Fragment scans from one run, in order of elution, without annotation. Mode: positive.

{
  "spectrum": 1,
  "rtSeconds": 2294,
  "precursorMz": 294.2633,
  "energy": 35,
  "MZ": [249.077, 276.085],
  "int": [10000, 402]
}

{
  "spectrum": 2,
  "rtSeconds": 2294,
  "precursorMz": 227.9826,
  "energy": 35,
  "MZ": [186.823, 209.084, 210.102],
  "int": [10000, 660, 1260]
}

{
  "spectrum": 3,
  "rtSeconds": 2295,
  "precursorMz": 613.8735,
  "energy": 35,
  "MZ": [269.167, 285.176, 357.126, 484.095, 552.557, 567.931, 577.677, 599.437],
  "int": [3096, 3538, 10000, 3689, 7764, 7554, 3735, 4983]
}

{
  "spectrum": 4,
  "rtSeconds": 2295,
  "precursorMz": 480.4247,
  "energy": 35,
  "MZ": [149.103, 252.086, 330.881, 381.445, 383.154, 383.995, 420.946, 430.892, 435.188, 436.129, 443.918, 445.055, 461.768],
  "int": [4436, 3796, 2455, 1844, 4111, 4915, 10000, 1693, 3303, 3655, 6182, 1686, 4443]
}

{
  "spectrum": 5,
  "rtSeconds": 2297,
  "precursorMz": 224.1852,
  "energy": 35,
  "MZ": [177.982, 182.823, 200.763, 207.027, 207.993],
  "int": [259, 8452, 233, 10000, 1024]
}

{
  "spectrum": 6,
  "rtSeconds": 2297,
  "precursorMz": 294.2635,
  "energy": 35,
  "MZ": [173.001, 231.034, 249.002, 252.805, 258.887, 276.025, 277.000],
  "int": [247, 279, 10000, 387, 206, 708, 319]
}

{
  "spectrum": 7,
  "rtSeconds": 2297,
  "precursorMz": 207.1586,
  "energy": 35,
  "MZ": [88.972, 122.961, 132.966, 144.948, 150.956, 165.834, 189.105],
  "int": [1672, 255, 3960, 2783, 10000, 375, 916]
}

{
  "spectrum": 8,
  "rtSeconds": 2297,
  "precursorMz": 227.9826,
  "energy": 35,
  "MZ": [182.013, 186.884, 191.165, 209.070, 210.062, 211.083],
  "int": [284, 10000, 462, 1016, 873, 270]
}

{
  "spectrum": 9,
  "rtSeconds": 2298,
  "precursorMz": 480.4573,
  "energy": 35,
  "MZ": [183.076, 297.325, 350.151, 352.137, 365.930, 380.805, 382.222, 407.042, 417.158, 418.160, 421.326, 424.507, 429.494, 433.411, 435.999, 438.412, 439.079, 444.728, 454.831, 462.090, 462.947],
  "int": [2559, 1780, 985, 1351, 1791, 1289, 1483, 1130, 1721, 762, 3198, 1580, 1281, 1501, 692, 615, 2003, 1926, 4214, 10000, 6426]
}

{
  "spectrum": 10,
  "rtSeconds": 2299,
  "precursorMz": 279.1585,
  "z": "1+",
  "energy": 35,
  "MZ": [149.031, 167.036, 175.213, 204.813, 221.126, 261.166],
  "int": [2468, 443, 213, 10000, 374, 950]
}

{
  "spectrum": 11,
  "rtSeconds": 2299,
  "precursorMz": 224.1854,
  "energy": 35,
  "MZ": [178.018, 182.900, 200.786, 207.105, 208.138],
  "int": [209, 7778, 679, 10000, 887]
}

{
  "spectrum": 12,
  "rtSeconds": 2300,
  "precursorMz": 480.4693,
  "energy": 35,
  "MZ": [237.887, 350.225, 353.793, 363.143, 380.828, 384.108, 386.852, 433.115, 435.330, 438.872, 443.773, 449.260, 455.911, 462.311, 463.056],
  "int": [4771, 3345, 4370, 2832, 2556, 2656, 1996, 2268, 3345, 3589, 1499, 3484, 3506, 10000, 2311]
}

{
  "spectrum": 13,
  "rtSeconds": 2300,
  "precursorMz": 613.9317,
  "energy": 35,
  "MZ": [326.310, 359.180, 468.456, 549.454, 551.531, 594.203, 596.053],
  "int": [5830, 5400, 10000, 8989, 2747, 2013, 8013]
}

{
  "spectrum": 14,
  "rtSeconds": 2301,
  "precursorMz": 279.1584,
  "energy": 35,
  "MZ": [148.971, 203.237, 204.799, 221.145, 233.225, 261.159],
  "int": [2686, 401, 10000, 256, 200, 1226]
}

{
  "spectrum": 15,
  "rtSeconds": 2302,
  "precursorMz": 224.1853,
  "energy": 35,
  "MZ": [177.829, 180.177, 182.856, 200.830, 206.117, 207.115, 208.041],
  "int": [304, 202, 8462, 464, 802, 10000, 743]
}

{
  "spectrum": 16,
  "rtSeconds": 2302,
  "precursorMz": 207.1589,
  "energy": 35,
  "MZ": [89.007, 107.081, 133.020, 144.970, 151.074, 165.952, 189.124],
  "int": [2334, 257, 5532, 3708, 10000, 662, 888]
}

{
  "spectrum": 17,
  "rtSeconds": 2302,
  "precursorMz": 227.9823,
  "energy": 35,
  "MZ": [169.123, 186.874, 209.172, 210.147, 211.112],
  "int": [215, 10000, 575, 870, 288]
}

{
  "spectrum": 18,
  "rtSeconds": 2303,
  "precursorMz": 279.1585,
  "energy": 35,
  "MZ": [148.911, 166.938, 204.781, 221.037, 233.061, 237.284, 243.197, 260.933],
  "int": [2673, 463, 10000, 562, 244, 537, 207, 726]
}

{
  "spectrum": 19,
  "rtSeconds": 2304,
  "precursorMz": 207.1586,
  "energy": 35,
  "MZ": [88.903, 106.934, 122.997, 132.998, 144.969, 150.975, 165.935, 189.103, 190.905],
  "int": [2158, 247, 277, 6138, 3213, 10000, 462, 1209, 240]
}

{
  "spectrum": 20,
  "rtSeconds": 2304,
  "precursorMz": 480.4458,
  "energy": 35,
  "MZ": [337.813, 366.059, 381.472, 421.148, 432.530, 433.787, 439.000, 443.755, 448.224, 452.943, 461.896, 462.794],
  "int": [2174, 1960, 3015, 4578, 3821, 7192, 10000, 5977, 2181, 2603, 9824, 3223]
}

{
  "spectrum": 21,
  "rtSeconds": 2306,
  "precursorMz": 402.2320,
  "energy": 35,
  "MZ": [367.225, 385.096],
  "int": [278, 10000]
}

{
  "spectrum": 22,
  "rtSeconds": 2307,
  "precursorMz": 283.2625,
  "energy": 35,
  "MZ": [93.060, 94.932, 96.977, 109.038, 121.017, 123.124, 129.134, 135.137, 136.944, 149.124, 151.027, 162.978, 164.967, 168.961, 176.945, 183.202, 213.020, 227.211, 247.237, 255.033, 265.099, 267.154],
  "int": [338, 1796, 312, 1188, 1039, 958, 345, 2097, 310, 1786, 638, 427, 414, 342, 673, 321, 370, 312, 3699, 476, 10000, 403]
}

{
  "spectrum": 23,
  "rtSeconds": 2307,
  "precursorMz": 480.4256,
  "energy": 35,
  "MZ": [139.044, 378.161, 400.017, 433.440, 437.196, 439.035, 444.842, 455.897, 461.862, 462.796, 463.507],
  "int": [983, 2754, 1787, 2612, 3203, 10000, 1219, 1598, 1573, 7607, 966]
}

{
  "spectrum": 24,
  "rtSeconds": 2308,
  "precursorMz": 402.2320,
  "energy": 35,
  "MZ": [367.027, 385.136],
  "int": [333, 10000]
}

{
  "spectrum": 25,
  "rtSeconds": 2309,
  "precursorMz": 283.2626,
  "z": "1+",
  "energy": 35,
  "MZ": [84.933, 91.082, 95.000, 97.076, 99.053, 109.046, 110.994, 121.070, 123.080, 133.125, 134.995, 137.181, 149.048, 151.151, 163.151, 165.098, 169.114, 213.263, 236.937, 241.136, 265.205, 266.944],
  "int": [368, 320, 2323, 779, 304, 1710, 412, 1144, 679, 478, 1047, 444, 753, 461, 1458, 352, 387, 445, 933, 449, 10000, 468]
}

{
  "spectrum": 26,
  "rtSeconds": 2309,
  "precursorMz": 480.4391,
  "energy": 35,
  "MZ": [210.114, 253.101, 367.310, 377.723, 420.433, 423.437, 433.938, 435.014, 437.939, 461.542, 462.179, 463.223, 468.405, 471.331],
  "int": [2289, 1449, 2732, 4780, 1737, 1992, 1589, 6152, 2412, 4707, 10000, 1588, 6465, 1306]
}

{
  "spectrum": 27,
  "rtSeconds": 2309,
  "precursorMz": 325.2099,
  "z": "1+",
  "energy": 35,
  "MZ": [212.097, 213.163, 268.171, 269.154, 278.826, 279.982, 307.086],
  "int": [308, 327, 4858, 10000, 502, 319, 372]
}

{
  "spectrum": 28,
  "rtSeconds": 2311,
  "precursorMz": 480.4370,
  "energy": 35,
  "MZ": [269.134, 298.817, 410.777, 414.493, 421.036, 434.138, 438.373, 438.993, 449.139, 462.219, 463.327],
  "int": [2573, 1626, 1786, 3049, 6235, 10000, 1624, 3364, 2908, 2256, 2101]
}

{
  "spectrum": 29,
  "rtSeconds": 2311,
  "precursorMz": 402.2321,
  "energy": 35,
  "MZ": [367.209, 385.116],
  "int": [475, 10000]
}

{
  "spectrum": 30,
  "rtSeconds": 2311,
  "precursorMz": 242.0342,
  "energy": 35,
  "MZ": [90.884, 94.902, 96.879, 109.079, 109.887, 111.869, 117.066, 123.105, 134.974, 142.084, 150.975, 163.142, 185.056, 196.246, 199.137, 200.838, 204.138, 205.045, 206.143, 211.877, 223.138, 224.105],
  "int": [269, 538, 268, 430, 233, 296, 207, 284, 1655, 207, 306, 412, 298, 1019, 349, 10000, 312, 845, 734, 245, 2335, 5371]
}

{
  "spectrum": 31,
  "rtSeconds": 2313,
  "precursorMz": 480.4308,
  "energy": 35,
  "MZ": [264.949, 346.726, 366.777, 399.007, 405.137, 416.504, 435.078, 435.702, 437.518, 448.985, 460.251, 462.143, 463.302],
  "int": [708, 877, 938, 6851, 2310, 2617, 7417, 1150, 3203, 934, 1251, 1776, 10000]
}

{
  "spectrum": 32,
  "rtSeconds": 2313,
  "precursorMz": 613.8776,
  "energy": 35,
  "MZ": [355.392, 358.154, 400.998, 503.126, 514.451, 544.261, 571.107, 588.498, 594.262, 595.122, 597.085],
  "int": [5669, 10000, 5112, 2869, 8408, 2317, 8682, 6895, 7007, 7280, 3716]
}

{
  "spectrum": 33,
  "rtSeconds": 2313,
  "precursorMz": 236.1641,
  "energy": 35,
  "MZ": [151.041, 166.001, 180.065, 221.138],
  "int": [1040, 10000, 279, 418]
}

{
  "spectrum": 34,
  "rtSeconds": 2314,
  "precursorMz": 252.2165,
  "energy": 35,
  "MZ": [207.043, 210.990, 216.881, 229.110, 234.100, 235.120, 243.233],
  "int": [10000, 3398, 216, 250, 2174, 349, 278]
}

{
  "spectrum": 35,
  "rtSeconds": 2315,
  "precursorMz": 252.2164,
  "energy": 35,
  "MZ": [116.957, 151.132, 207.098, 210.960, 228.866, 234.119, 235.112, 235.998],
  "int": [209, 263, 10000, 2515, 574, 1038, 575, 205]
}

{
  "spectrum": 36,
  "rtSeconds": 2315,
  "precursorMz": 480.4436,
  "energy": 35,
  "MZ": [204.010, 274.986, 344.125, 379.804, 380.723, 406.889, 420.518, 439.227, 443.901, 462.243, 463.246],
  "int": [2759, 2172, 5015, 3745, 7676, 3220, 3494, 5259, 5371, 2695, 10000]
}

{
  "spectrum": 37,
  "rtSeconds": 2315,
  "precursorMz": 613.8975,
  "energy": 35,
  "MZ": [358.807, 420.297, 484.990, 498.556, 568.112, 595.824],
  "int": [5474, 5073, 9229, 4702, 10000, 6694]
}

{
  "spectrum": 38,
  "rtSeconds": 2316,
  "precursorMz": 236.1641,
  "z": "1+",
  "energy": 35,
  "MZ": [150.942, 166.007, 180.115, 221.163],
  "int": [862, 10000, 288, 320]
}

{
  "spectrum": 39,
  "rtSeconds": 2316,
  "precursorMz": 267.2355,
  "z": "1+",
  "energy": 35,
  "MZ": [95.038, 96.996, 100.065, 109.060, 134.932, 137.001, 189.211, 191.085, 193.097, 203.081, 206.983, 208.824, 210.971, 221.991, 225.079, 226.070, 234.925, 238.987, 249.259, 250.221, 251.099, 252.184],
  "int": [880, 520, 690, 2024, 609, 794, 661, 575, 967, 1354, 505, 1427, 1615, 701, 2052, 1143, 2903, 1484, 10000, 1561, 3013, 515]
}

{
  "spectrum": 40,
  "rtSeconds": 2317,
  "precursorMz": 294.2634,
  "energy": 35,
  "MZ": [172.885, 248.982, 275.895, 276.928],
  "int": [382, 10000, 633, 491]
}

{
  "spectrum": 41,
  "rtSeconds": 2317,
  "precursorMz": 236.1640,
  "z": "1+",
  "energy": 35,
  "MZ": [151.022, 166.026, 180.095, 221.183],
  "int": [818, 10000, 244, 229]
}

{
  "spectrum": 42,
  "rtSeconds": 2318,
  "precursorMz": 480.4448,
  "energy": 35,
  "MZ": [297.242, 305.712, 327.312, 370.935, 378.853, 379.970, 393.027, 397.758, 417.293, 462.705],
  "int": [2163, 3796, 10000, 3633, 2164, 2595, 6226, 2786, 5723, 7866]
}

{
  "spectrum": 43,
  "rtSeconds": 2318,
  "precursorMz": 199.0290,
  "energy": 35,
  "MZ": [67.045, 68.963, 71.009, 71.922, 78.980, 81.006, 85.966, 92.884, 94.950, 96.986, 99.894, 106.931, 111.069, 114.057, 121.032, 125.021, 128.095, 135.050, 157.909, 163.107, 180.117, 181.116],
  "int": [1813, 4556, 1356, 2329, 1898, 5601, 1659, 2998, 4836, 10000, 3711, 4048, 6196, 3274, 6470, 2145, 2449, 1315, 8130, 2290, 1919, 5205]
}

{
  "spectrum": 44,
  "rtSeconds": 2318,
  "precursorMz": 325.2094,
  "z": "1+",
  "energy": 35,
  "MZ": [268.112, 269.135, 278.826, 279.967, 307.216],
  "int": [3994, 10000, 540, 303, 296]
}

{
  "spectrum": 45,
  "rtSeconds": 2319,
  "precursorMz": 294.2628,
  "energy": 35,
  "MZ": [173.209, 249.078, 253.032, 276.190],
  "int": [216, 10000, 354, 745]
}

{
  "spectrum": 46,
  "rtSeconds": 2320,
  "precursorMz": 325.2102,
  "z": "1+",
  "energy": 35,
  "MZ": [212.076, 213.176, 268.156, 269.168, 278.789, 307.156],
  "int": [292, 288, 4834, 10000, 459, 305]
}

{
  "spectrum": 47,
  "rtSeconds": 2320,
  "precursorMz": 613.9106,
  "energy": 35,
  "MZ": [282.207, 356.134, 358.122, 510.477, 568.205, 572.828, 577.851, 595.115, 595.753, 596.412],
  "int": [4028, 5010, 8774, 4446, 9839, 6191, 5327, 10000, 7061, 3594]
}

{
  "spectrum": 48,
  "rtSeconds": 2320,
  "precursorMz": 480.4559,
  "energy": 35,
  "MZ": [197.190, 197.965, 201.179, 223.096, 349.978, 383.097, 395.951, 409.111, 417.396, 433.720, 435.207, 463.720],
  "int": [2759, 3577, 3176, 4211, 2759, 2764, 4204, 5039, 3796, 10000, 8574, 2964]
}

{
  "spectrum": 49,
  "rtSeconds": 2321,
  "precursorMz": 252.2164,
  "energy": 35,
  "MZ": [118.008, 150.935, 181.979, 207.169, 208.152, 211.024, 224.183, 228.881, 234.107, 235.019, 236.111],
  "int": [318, 767, 469, 10000, 319, 1810, 370, 469, 1687, 539, 356]
}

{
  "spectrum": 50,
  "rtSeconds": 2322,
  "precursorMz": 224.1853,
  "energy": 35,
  "MZ": [165.069, 178.093, 182.899, 207.014, 208.014],
  "int": [213, 426, 7222, 10000, 588]
}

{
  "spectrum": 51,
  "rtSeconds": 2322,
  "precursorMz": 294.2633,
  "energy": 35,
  "MZ": [249.015, 252.890, 276.008, 277.073],
  "int": [10000, 344, 403, 281]
}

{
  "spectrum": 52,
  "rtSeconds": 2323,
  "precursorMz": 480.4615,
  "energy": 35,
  "MZ": [290.093, 367.116, 375.145, 385.214, 406.275, 435.078, 437.792, 439.090, 452.972, 462.107, 464.331],
  "int": [1968, 1758, 2222, 7778, 4448, 2454, 2378, 10000, 6064, 3853, 8462]
}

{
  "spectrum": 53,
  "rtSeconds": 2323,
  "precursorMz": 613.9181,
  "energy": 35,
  "MZ": [374.236, 435.952, 461.952, 516.064, 530.098, 559.785, 569.944, 583.388, 585.958, 596.113],
  "int": [5601, 5552, 3503, 10000, 7905, 3452, 5552, 8730, 5068, 4023]
}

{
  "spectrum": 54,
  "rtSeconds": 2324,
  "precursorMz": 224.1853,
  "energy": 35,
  "MZ": [164.943, 178.035, 182.944, 206.083, 207.109, 208.123],
  "int": [266, 376, 8291, 632, 10000, 939]
}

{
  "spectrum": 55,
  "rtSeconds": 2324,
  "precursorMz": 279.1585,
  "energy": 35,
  "MZ": [148.929, 166.963, 201.145, 204.088, 204.887, 219.986, 221.249, 235.031, 237.052, 238.004, 243.101, 261.057],
  "int": [3447, 837, 246, 721, 10000, 285, 441, 233, 229, 347, 347, 1628]
}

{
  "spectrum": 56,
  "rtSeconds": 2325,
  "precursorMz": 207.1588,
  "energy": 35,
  "MZ": [88.987, 106.969, 133.061, 145.018, 150.979, 162.819, 165.983, 189.028],
  "int": [1997, 291, 5186, 3218, 10000, 222, 280, 734]
}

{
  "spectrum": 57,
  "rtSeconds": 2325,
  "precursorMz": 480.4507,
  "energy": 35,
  "MZ": [191.235, 215.186, 256.322, 309.196, 382.230, 387.156, 408.262, 415.226, 417.437, 420.344, 422.085, 433.884, 436.061, 439.854, 441.682, 458.200, 463.186],
  "int": [2274, 838, 3069, 1754, 2280, 3723, 2395, 1624, 2267, 6338, 2014, 7178, 1799, 7500, 1234, 3057, 10000]
}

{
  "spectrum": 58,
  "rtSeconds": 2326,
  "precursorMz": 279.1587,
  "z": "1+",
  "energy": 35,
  "MZ": [95.067, 147.135, 149.026, 164.898, 166.977, 204.930, 221.097, 233.104, 243.231, 251.147, 261.118],
  "int": [295, 236, 3157, 240, 558, 10000, 367, 444, 360, 238, 2273]
}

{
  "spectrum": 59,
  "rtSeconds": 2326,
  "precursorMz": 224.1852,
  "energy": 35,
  "MZ": [177.997, 182.831, 200.838, 203.999, 206.992, 208.101],
  "int": [308, 8335, 556, 260, 10000, 916]
}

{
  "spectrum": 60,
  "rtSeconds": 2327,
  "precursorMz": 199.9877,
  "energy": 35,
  "MZ": [82.966, 111.007, 112.029, 158.830, 182.122],
  "int": [234, 370, 232, 10000, 202]
}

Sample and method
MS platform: LTQ-FT (Thermo Fisher Scientific)
Sample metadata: a blank or control run
Data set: LC-MS analysis of parsley
Repository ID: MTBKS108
